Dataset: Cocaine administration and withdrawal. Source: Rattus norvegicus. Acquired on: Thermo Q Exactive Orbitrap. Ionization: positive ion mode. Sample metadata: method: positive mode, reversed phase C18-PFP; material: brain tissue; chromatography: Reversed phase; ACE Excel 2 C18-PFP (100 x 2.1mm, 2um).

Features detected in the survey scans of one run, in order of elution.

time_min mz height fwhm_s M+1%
3.17 597.0 3.7e5 2 -
3.18 716.3 1.1e6 2 -
3.18 895.2 1.1e6 2 9
3.18 909.0 1.7e5 3 -
3.19 720.1 3.5e5 2 -
3.19 959.6 1.9e5 2 -
3.19 90.1 3.7e5 173 -
3.20 307.4 2.1e5 2 20
3.21 520.3 3.5e5 2 21
3.22 721.9 1.2e6 2 -
3.22 902.1 1.0e6 2 -
3.22 601.8 4.3e5 2 9
3.22 815.7 1.7e5 2 -
3.23 236.0 2.5e5 2 17
3.23 785.4 1.9e5 2 42
3.24 763.1 5.5e5 2 -
3.25 706.0 1.8e5 2 21
3.25 719.1 9.6e5 2 8
3.25 898.6 9.1e5 2 -
3.25 599.4 3.7e5 2 6
3.26 892.7 2.4e5 3 -
3.27 791.3 6.0e5 2 -
3.27 633.2 4.2e5 2 -
3.27 718.6 1.6e5 2 -
3.27 994.8 1.7e5 2 -
3.29 888.5 2.0e5 2 41
3.29 753.1 1.7e5 7 -
3.30 901.0 1.7e5 2 -
3.30 192.1 1.7e5 2 19
3.31 741.1 1.1e6 2 24
3.31 564.3 2.9e5 2 35
3.32 798.2 7.5e5 2 4
3.32 638.8 4.3e5 2 -
3.35 635.9 2.6e5 3 19
3.36 151.2 1.4e6 2 16
3.38 839.4 2.1e5 3 -
3.40 608.4 2.2e5 2 26
3.40 760.2 2.9e5 2 -
3.44 247.2 2.4e5 2 18
3.45 470.0 4.2e5 2 33
